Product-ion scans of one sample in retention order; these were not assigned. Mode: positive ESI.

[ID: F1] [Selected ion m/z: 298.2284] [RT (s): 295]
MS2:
118.067 , 45
146.057 , 47
158.051 , 53
159.069 , 898
160.072 , 69
168.079 , 198
171.950 , 41
172.076 , 378
173.081 , 177
183.064 , 62
184.074 , 1000
185.083 , 342
186.093 , 104
198.090 , 173
210.089 , 121
211.097 , 149
212.109 , 70
296.207 , 308
$$$$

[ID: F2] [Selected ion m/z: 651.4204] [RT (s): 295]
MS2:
85.028 , 63
111.047 , 46
129.055 , 52
135.116 , 223
153.054 , 50
153.128 , 930
154.130 , 98
171.138 , 1000
172.141 , 92
189.150 , 124
239.091 , 84
275.114 , 60
293.120 , 50
$$$$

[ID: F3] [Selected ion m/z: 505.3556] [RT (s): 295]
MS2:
83.052 , 63
93.068 , 85
95.084 , 98
97.064 , 88
107.083 , 78
111.120 , 95
125.137 , 83
133.066 , 108
135.119 , 401
153.127 , 1000
154.130 , 193
163.156 , 78
171.136 , 516
172.134 , 75
189.143 , 68
235.180 , 50
309.163 , 60
$$$$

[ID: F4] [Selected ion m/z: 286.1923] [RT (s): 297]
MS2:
146.061 , 127
147.067 , 52
174.056 , 72
175.062 , 354
176.068 , 68
186.056 , 1000
187.059 , 124
188.073 , 176
200.073 , 125
201.081 , 95
202.087 , 106
$$$$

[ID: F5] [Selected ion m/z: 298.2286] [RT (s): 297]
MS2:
158.060 , 74
159.068 , 924
160.076 , 55
161.072 , 66
168.082 , 116
172.075 , 567
173.081 , 199
184.076 , 1000
185.083 , 606
186.091 , 213
198.092 , 119
200.104 , 60
210.094 , 93
226.122 , 41
296.207 , 72
$$$$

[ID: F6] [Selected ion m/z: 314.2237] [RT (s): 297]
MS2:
103.057 , 66
130.071 , 121
133.056 , 106
143.071 , 68
146.061 , 433
147.066 , 84
158.061 , 241
159.068 , 666
162.055 , 110
163.056 , 82
171.065 , 91
172.077 , 311
173.081 , 123
174.056 , 268
175.062 , 1000
176.065 , 258
183.074 , 104
184.078 , 212
185.079 , 112
186.060 , 247
188.071 , 503
189.080 , 211
192.073 , 78
198.091 , 402
199.091 , 80
200.076 , 95
202.089 , 178
203.043 , 72
210.092 , 78
212.106 , 165
216.099 , 133
226.123 , 72
230.115 , 97
255.156 , 99
296.195 , 80
312.224 , 733
$$$$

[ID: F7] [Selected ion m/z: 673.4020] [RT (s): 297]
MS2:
129.060 , 87
130.054 , 77
153.122 , 84
169.039 , 93
188.058 , 113
191.032 , 80
211.124 , 116
221.144 , 68
223.015 , 96
245.156 , 96
286.184 , 100
288.951 , 64
315.107 , 720
316.111 , 96
329.157 , 87
333.101 , 180
341.200 , 80
357.183 , 71
381.263 , 1000
382.267 , 386
383.278 , 80
399.035 , 61
402.813 , 84
431.144 , 113
446.067 , 68
475.216 , 109
490.214 , 71
495.266 , 68
503.237 , 402
504.246 , 116
527.320 , 341
528.314 , 174
529.347 , 80
530.335 , 103
531.157 , 64
$$$$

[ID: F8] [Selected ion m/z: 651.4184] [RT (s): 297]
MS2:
85.029 , 41
95.084 , 42
101.061 , 46
110.110 , 44
111.044 , 44
113.059 , 45
129.053 , 66
135.117 , 321
144.109 , 53
147.060 , 82
153.129 , 1000
154.131 , 150
164.145 , 54
171.059 , 121
171.138 , 477
172.140 , 151
177.078 , 53
181.162 , 53
183.074 , 41
189.148 , 146
199.169 , 122
200.169 , 61
211.100 , 41
229.168 , 49
239.092 , 58
257.098 , 74
275.115 , 54
293.119 , 68
316.208 , 46
$$$$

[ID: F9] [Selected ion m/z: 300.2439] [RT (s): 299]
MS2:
159.068 , 616
160.074 , 55
168.081 , 47
172.076 , 405
173.081 , 95
184.077 , 416
185.083 , 311
186.090 , 127
198.090 , 77
298.218 , 1000
$$$$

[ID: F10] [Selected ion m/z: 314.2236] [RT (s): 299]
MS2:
146.062 , 336
147.069 , 104
159.068 , 211
160.072 , 69
162.057 , 51
172.073 , 124
174.055 , 48
175.063 , 1000
176.067 , 84
183.069 , 55
184.076 , 122
186.062 , 89
188.071 , 295
189.077 , 127
198.090 , 192
202.091 , 77
215.091 , 45
312.230 , 338
$$$$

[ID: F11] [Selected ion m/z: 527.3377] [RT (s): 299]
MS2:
129.053 , 95
169.048 , 247
211.130 , 627
212.129 , 160
246.055 , 99
253.175 , 114
269.097 , 103
300.229 , 76
314.160 , 76
316.151 , 137
329.157 , 72
349.157 , 91
353.230 , 76
357.188 , 943
358.186 , 209
359.185 , 72
380.226 , 76
381.261 , 1000
382.275 , 418
383.265 , 87
384.027 , 76
391.167 , 103
524.611 , 76
$$$$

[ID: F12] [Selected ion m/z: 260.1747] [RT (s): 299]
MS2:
120.049 , 165
134.053 , 170
146.057 , 341
147.058 , 273
173.089 , 182
175.062 , 1000
176.060 , 159
186.055 , 347
186.200 , 210
188.073 , 324
258.152 , 153
$$$$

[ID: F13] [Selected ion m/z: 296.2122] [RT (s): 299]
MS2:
146.062 , 64
159.068 , 564
168.081 , 137
172.075 , 375
173.086 , 54
183.068 , 52
184.075 , 1000
185.082 , 561
186.089 , 209
198.084 , 77
199.093 , 48
211.093 , 41
$$$$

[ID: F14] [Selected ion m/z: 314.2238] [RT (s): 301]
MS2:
146.061 , 403
147.068 , 116
158.060 , 100
159.066 , 735
160.073 , 127
162.052 , 154
172.077 , 341
173.083 , 141
174.056 , 297
175.062 , 1000
176.068 , 98
183.067 , 67
184.075 , 212
185.081 , 59
186.087 , 82
187.061 , 67
188.070 , 455
189.076 , 204
198.091 , 96
200.083 , 58
202.086 , 105
214.116 , 55
216.100 , 129
230.107 , 60
254.149 , 58
256.171 , 44
312.230 , 818
$$$$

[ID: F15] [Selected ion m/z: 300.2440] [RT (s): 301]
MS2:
159.068 , 487
160.072 , 60
172.076 , 411
173.081 , 48
184.074 , 346
185.082 , 182
186.089 , 116
198.089 , 46
298.217 , 1000
$$$$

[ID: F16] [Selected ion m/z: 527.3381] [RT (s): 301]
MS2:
154.133 , 47
174.955 , 47
187.062 , 58
209.085 , 65
211.130 , 575
212.132 , 121
215.091 , 45
221.039 , 69
258.148 , 58
281.127 , 65
317.126 , 51
339.200 , 56
350.110 , 63
357.187 , 1000
358.192 , 264
366.347 , 47
381.260 , 745
382.258 , 253
384.288 , 54
386.215 , 58
413.370 , 78
434.272 , 56
438.266 , 56
525.296 , 76
$$$$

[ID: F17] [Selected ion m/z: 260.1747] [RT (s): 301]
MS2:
146.063 , 136
147.065 , 195
148.076 , 118
160.076 , 123
174.046 , 159
175.064 , 1000
176.067 , 236
186.049 , 236
187.053 , 95
188.068 , 141
189.081 , 114
190.090 , 123
202.090 , 118
258.140 , 164
$$$$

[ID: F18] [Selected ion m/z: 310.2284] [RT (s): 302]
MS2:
71.951 , 104
116.053 , 107
131.008 , 81
146.059 , 166
158.067 , 71
159.068 , 1000
160.082 , 166
172.073 , 744
174.057 , 192
175.057 , 292
183.066 , 438
184.073 , 510
185.083 , 91
186.085 , 276
188.068 , 237
192.064 , 169
196.068 , 127
198.089 , 175
199.097 , 146
200.110 , 78
210.089 , 104
211.108 , 81
212.098 , 91
213.076 , 104
214.129 , 68
221.106 , 81
224.111 , 88
225.123 , 88
226.081 , 162
227.136 , 75
228.136 , 78
240.142 , 94
243.193 , 88
263.118 , 78
269.096 , 107
307.126 , 123
$$$$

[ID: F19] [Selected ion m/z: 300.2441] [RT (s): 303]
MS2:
159.068 , 496
160.071 , 110
168.083 , 48
172.076 , 397
173.082 , 121
184.076 , 654
185.082 , 316
186.089 , 143
198.092 , 49
298.218 , 1000
$$$$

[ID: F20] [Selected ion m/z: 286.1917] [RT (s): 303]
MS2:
130.066 , 58
146.062 , 151
147.065 , 132
174.053 , 64
175.061 , 552
186.056 , 1000
187.053 , 117
188.070 , 148
189.073 , 142
200.073 , 53
202.081 , 93
284.203 , 80
$$$$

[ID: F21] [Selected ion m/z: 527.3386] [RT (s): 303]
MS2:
161.135 , 82
169.045 , 165
175.056 , 77
182.996 , 77
187.062 , 116
211.130 , 989
212.137 , 57
222.112 , 62
227.098 , 71
244.159 , 94
301.246 , 80
329.168 , 57
339.177 , 68
341.175 , 54
349.169 , 54
357.193 , 1000
358.191 , 51
379.250 , 54
381.262 , 981
382.256 , 250
385.990 , 82
401.189 , 54
423.304 , 54
427.985 , 54
447.441 , 68
525.311 , 68
$$$$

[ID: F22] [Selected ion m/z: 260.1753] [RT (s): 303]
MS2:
104.049 , 135
136.932 , 229
146.059 , 182
147.070 , 147
161.054 , 165
162.058 , 112
175.062 , 1000
186.061 , 141
188.075 , 118
209.796 , 206
215.128 , 123
258.152 , 529
$$$$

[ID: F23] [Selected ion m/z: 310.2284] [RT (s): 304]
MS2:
141.004 , 45
147.047 , 85
154.067 , 121
156.078 , 50
158.058 , 66
159.068 , 1000
160.076 , 218
172.075 , 544
173.076 , 64
174.063 , 121
175.056 , 125
176.073 , 64
180.084 , 52
183.073 , 52
184.077 , 310
185.080 , 45
186.091 , 69
188.073 , 225
196.075 , 83
198.089 , 227
199.067 , 111
200.076 , 76
210.091 , 47
212.096 , 66
214.123 , 137
222.093 , 71
224.115 , 71
225.109 , 45
227.091 , 52
237.119 , 69
242.111 , 80
267.166 , 80
270.059 , 95
293.170 , 90
$$$$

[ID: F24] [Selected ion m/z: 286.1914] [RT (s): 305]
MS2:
104.049 , 43
130.069 , 62
146.060 , 152
147.071 , 183
174.056 , 230
175.063 , 676
176.068 , 84
186.057 , 1000
187.056 , 114
188.071 , 268
189.077 , 117
200.072 , 84
201.085 , 51
202.085 , 125
253.134 , 44
$$$$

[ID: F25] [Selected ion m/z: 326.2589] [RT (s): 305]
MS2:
91.056 , 47
94.069 , 55
126.037 , 60
127.041 , 42
132.039 , 69
144.040 , 66
146.059 , 47
148.030 , 51
156.078 , 73
159.066 , 345
160.073 , 86
161.078 , 47
172.076 , 670
173.079 , 299
175.065 , 95
182.075 , 47
183.074 , 115
184.075 , 215
185.083 , 124
186.098 , 42
188.062 , 53
190.032 , 78
198.093 , 416
199.100 , 58
200.110 , 89
202.085 , 53
203.067 , 57
210.085 , 64
212.113 , 119
214.120 , 44
228.137 , 66
238.112 , 68
250.293 , 58
256.180 , 60
294.044 , 46
324.232 , 1000
$$$$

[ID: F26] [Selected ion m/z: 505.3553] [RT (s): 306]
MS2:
95.085 , 72
97.063 , 158
111.113 , 118
135.118 , 152
153.128 , 1000
154.131 , 108
171.139 , 364
172.140 , 78
$$$$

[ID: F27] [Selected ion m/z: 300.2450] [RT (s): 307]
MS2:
159.068 , 431
160.073 , 62
172.077 , 354
173.081 , 68
184.076 , 390
185.083 , 219
186.090 , 118
298.218 , 1000
$$$$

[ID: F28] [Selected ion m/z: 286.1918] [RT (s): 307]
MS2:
116.067 , 47
146.060 , 185
147.068 , 85
159.064 , 52
174.059 , 72
175.060 , 416
176.073 , 82
184.075 , 61
186.055 , 1000
187.057 , 132
188.069 , 248
201.078 , 62
214.085 , 80
$$$$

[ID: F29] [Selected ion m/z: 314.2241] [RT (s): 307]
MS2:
116.046 , 88
120.035 , 93
144.051 , 81
146.061 , 152
147.069 , 208
158.059 , 357
159.068 , 1000
162.055 , 230
171.065 , 103
172.077 , 240
174.058 , 264
175.061 , 871
176.069 , 289
184.076 , 386
185.080 , 132
186.075 , 122
187.072 , 83
188.070 , 359
189.076 , 149
198.093 , 338
199.097 , 316
200.076 , 108
202.085 , 125
203.096 , 103
210.091 , 95
211.090 , 86
212.101 , 90
214.124 , 130
227.094 , 137
240.138 , 105
241.111 , 83
245.099 , 112
254.149 , 117
296.329 , 93
298.220 , 201
312.204 , 220
$$$$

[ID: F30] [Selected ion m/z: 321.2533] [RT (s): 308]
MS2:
160.074 , 199
172.075 , 164
174.989 , 158
175.056 , 164
184.070 , 374
185.079 , 351
191.182 , 181
197.087 , 181
198.090 , 1000
199.100 , 292
225.114 , 199
254.149 , 117
$$$$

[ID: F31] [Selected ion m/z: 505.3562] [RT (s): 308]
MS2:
83.086 , 41
93.071 , 57
107.088 , 51
111.115 , 88
135.118 , 376
153.127 , 1000
154.131 , 124
171.138 , 503
172.141 , 51
$$$$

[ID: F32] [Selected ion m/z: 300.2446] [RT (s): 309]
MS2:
159.069 , 1000
160.071 , 103
168.080 , 40
172.077 , 704
173.082 , 84
184.076 , 363
185.083 , 162
186.089 , 121
298.217 , 424
$$$$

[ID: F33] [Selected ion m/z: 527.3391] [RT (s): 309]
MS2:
169.051 , 80
170.041 , 41
211.132 , 475
212.134 , 44
213.142 , 51
287.122 , 48
305.131 , 55
357.192 , 704
358.198 , 102
381.260 , 1000
382.273 , 113
$$$$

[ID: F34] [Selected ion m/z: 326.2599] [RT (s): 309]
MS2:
158.061 , 69
159.069 , 442
160.074 , 145
172.076 , 1000
173.080 , 125
175.064 , 73
183.074 , 72
184.077 , 385
185.082 , 186
186.089 , 174
198.091 , 619
199.100 , 226
210.095 , 53
212.105 , 90
225.113 , 40
226.129 , 101
324.232 , 916
$$$$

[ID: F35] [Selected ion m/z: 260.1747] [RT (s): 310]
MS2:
123.120 , 182
147.066 , 171
159.074 , 166
174.054 , 134
174.978 , 91
175.062 , 1000
176.074 , 160
177.069 , 128
186.057 , 112
188.073 , 128
202.085 , 316
203.101 , 182
213.114 , 123
258.148 , 246
$$$$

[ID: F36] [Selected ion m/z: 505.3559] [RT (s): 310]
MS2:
97.064 , 86
107.088 , 62
111.114 , 88
135.116 , 322
153.127 , 1000
154.129 , 114
171.138 , 513
189.146 , 54
$$$$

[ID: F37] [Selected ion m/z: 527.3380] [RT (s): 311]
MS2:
135.118 , 46
169.045 , 95
185.019 , 47
187.057 , 81
203.028 , 56
211.131 , 572
212.135 , 115
219.016 , 53
252.151 , 50
357.188 , 589
381.257 , 1000
382.256 , 122
383.270 , 53
$$$$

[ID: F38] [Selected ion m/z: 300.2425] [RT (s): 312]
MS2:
110.974 , 143
145.052 , 143
149.866 , 101
159.064 , 487
160.068 , 154
172.075 , 1000
173.086 , 344
174.063 , 148
175.056 , 111
184.077 , 619
185.082 , 190
186.090 , 154
189.081 , 138
198.091 , 111
214.083 , 206
298.216 , 974
$$$$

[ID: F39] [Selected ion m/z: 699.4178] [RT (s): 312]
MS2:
85.029 , 89
130.061 , 119
135.118 , 98
163.148 , 165
184.067 , 148
201.085 , 102
211.129 , 225
315.106 , 1000
316.109 , 89
317.129 , 81
333.120 , 208
357.193 , 68
358.176 , 174
373.150 , 102
395.312 , 127
396.758 , 127
407.279 , 937
408.266 , 72
409.283 , 390
498.220 , 93
503.249 , 598
527.315 , 89
553.329 , 398
554.339 , 59
555.356 , 81
556.363 , 114
$$$$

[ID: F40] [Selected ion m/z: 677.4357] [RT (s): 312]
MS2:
81.070 , 99
85.029 , 70
95.084 , 86
109.100 , 125
111.048 , 79
115.073 , 59
121.106 , 88
129.058 , 95
135.116 , 404
137.134 , 152
147.064 , 83
151.141 , 64
153.128 , 1000
154.126 , 108
161.132 , 317
163.148 , 161
171.069 , 202
171.136 , 881
179.141 , 360
180.144 , 121
181.159 , 242
183.062 , 114
189.148 , 231
191.158 , 84
196.140 , 70
197.150 , 180
199.172 , 314
213.077 , 106
217.181 , 94
221.077 , 70
239.095 , 160
257.109 , 103
275.107 , 185
293.120 , 152
298.751 , 97
429.305 , 61
$$$$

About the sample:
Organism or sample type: Pseudomonas aeruginosa
MS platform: microTOF LC
Study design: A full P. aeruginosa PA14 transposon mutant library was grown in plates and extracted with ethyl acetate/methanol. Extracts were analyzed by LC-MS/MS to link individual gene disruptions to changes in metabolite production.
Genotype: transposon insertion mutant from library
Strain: PA14
Extract: ethyl acetate/methanol
Data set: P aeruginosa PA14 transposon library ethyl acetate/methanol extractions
